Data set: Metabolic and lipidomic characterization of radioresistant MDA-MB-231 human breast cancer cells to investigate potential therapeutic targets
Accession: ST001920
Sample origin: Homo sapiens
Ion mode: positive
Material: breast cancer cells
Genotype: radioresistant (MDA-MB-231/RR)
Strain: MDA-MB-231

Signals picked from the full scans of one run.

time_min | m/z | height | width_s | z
1.18 | 584.7 | 3.3e4 | 2 | -
1.18 | 810.6 | 2.3e4 | 8 | -
1.18 | 782.5 | 2.3e4 | 2 | -
1.18 | 825.1 | 2.8e4 | 13 | -
1.18 | 828.4 | 2.2e4 | 9 | -
1.18 | 687.6 | 2.2e4 | 1 | -
1.18 | 1034.5 | 2.0e4 | 1 | -
1.18 | 730.5 | 2.0e4 | 7 | -
1.19 | 687.4 | 2.6e4 | 4 | -
1.19 | 986.1 | 2.6e4 | 9 | -
1.19 | 792.6 | 2.1e4 | 8 | -
1.19 | 1014.5 | 3.2e4 | 3 | -
1.19 | 896.4 | 3.2e4 | 6 | -
1.19 | 591.2 | 2.3e4 | 1 | -
1.19 | 584.3 | 2.1e4 | 3 | -
1.19 | 504.6 | 2.0e4 | 4 | -
1.19 | 646.4 | 2.0e4 | 1 | -
1.19 | 624.7 | 3.3e4 | 2 | -
1.19 | 1014.7 | 3.2e4 | 3 | -
1.19 | 834.6 | 2.8e4 | 13 | -
1.19 | 833.0 | 2.6e4 | 4 | -
1.19 | 790.8 | 2.3e4 | 13 | -
1.19 | 580.3 | 2.2e4 | 2 | -
1.19 | 1169.3 | 2.1e4 | 2 | -
1.19 | 632.6 | 2.0e4 | 11 | -
1.19 | 831.5 | 2.9e4 | 3 | -
1.19 | 797.4 | 2.8e4 | 3 | -
1.19 | 790.4 | 2.8e4 | 15 | -
1.19 | 586.4 | 2.3e4 | 1 | -
1.19 | 783.5 | 2.2e4 | 8 | -
1.19 | 829.2 | 2.2e4 | 11 | -
1.19 | 904.3 | 2.1e4 | 2 | -
1.19 | 817.6 | 3.2e4 | 7 | -
1.19 | 762.5 | 3.2e4 | 6 | 1
1.19 | 508.7 | 2.9e4 | 7 | -
1.19 | 734.5 | 2.8e4 | 2 | -
1.19 | 793.2 | 2.7e4 | 8 | -
1.19 | 785.6 | 2.5e4 | 2 | -
1.19 | 608.0 | 2.4e4 | 1 | -
1.19 | 805.9 | 2.0e4 | 3 | -
1.20 | 775.1 | 4.0e4 | 3 | -
1.20 | 799.9 | 3.6e4 | 0 | -
1.20 | 641.0 | 2.8e4 | 5 | -
1.20 | 1168.4 | 2.5e4 | 7 | -
1.20 | 591.6 | 2.1e4 | 10 | -
1.20 | 522.8 | 2.0e4 | 3 | -
1.20 | 611.9 | 4.0e4 | 13 | -
1.20 | 614.9 | 3.4e4 | 3 | -
1.20 | 832.5 | 3.1e4 | 9 | -
1.20 | 586.1 | 2.9e4 | 6 | -
1.20 | 580.0 | 2.9e4 | 5 | -
1.20 | 768.3 | 2.8e4 | 3 | -
1.20 | 484.9 | 2.4e4 | 3 | -
1.20 | 1038.1 | 2.2e4 | 5 | -
1.20 | 746.5 | 3.2e4 | 8 | -
1.20 | 686.1 | 2.8e4 | 6 | -
1.20 | 685.0 | 2.6e4 | 8 | -
1.20 | 797.0 | 2.5e4 | 3 | -
1.20 | 897.8 | 2.0e4 | 3 | -
1.20 | 577.9 | 3.7e4 | 7 | -
1.20 | 775.0 | 3.5e4 | 10 | -
1.20 | 627.7 | 2.4e4 | 3 | -
1.20 | 791.3 | 2.4e4 | 2 | -
1.20 | 590.6 | 2.2e4 | 1 | -
1.20 | 832.3 | 2.1e4 | 3 | -
1.20 | 895.6 | 3.9e4 | 7 | -
1.20 | 677.0 | 2.2e4 | 4 | -
1.20 | 1042.9 | 2.1e4 | 1 | -
1.21 | 593.5 | 3.4e4 | 12 | -
1.21 | 815.0 | 3.2e4 | 2 | -
1.21 | 806.2 | 2.2e4 | 11 | -
1.21 | 809.9 | 2.1e4 | 1 | -
1.21 | 822.3 | 2.1e4 | 4 | -
1.21 | 943.9 | 2.0e4 | 1 | -
1.21 | 610.3 | 3.6e4 | 1 | -
1.21 | 895.8 | 3.3e4 | 6 | 1
1.21 | 776.1 | 2.8e4 | 11 | -
1.21 | 639.1 | 2.4e4 | 17 | -
1.21 | 1032.9 | 2.4e4 | 4 | -
1.21 | 825.3 | 2.2e4 | 2 | -
1.21 | 688.2 | 2.0e4 | 2 | -
1.21 | 759.0 | 3.9e4 | 12 | -
1.21 | 815.1 | 3.4e4 | 13 | -
1.21 | 718.5 | 2.8e4 | 4 | -
1.21 | 826.9 | 2.4e4 | 15 | 1
1.21 | 778.1 | 2.3e4 | 6 | 1
1.21 | 628.7 | 2.0e4 | 9 | -
1.21 | 642.4 | 2.0e4 | 2 | -
1.21 | 720.4 | 4.2e4 | 5 | -
1.21 | 532.1 | 3.9e4 | 4 | -
1.21 | 563.1 | 3.9e4 | 5 | -
1.21 | 1009.0 | 3.6e4 | 6 | -
1.21 | 797.5 | 2.9e4 | 8 | -
1.21 | 782.5 | 2.7e4 | 7 | -
1.21 | 795.4 | 2.2e4 | 3 | -
1.21 | 732.1 | 2.1e4 | 1 | -
1.22 | 785.5 | 3.3e4 | 4 | -
1.22 | 606.9 | 2.7e4 | 6 | -
1.22 | 508.9 | 2.6e4 | 1 | -
1.22 | 849.4 | 2.5e4 | 1 | -
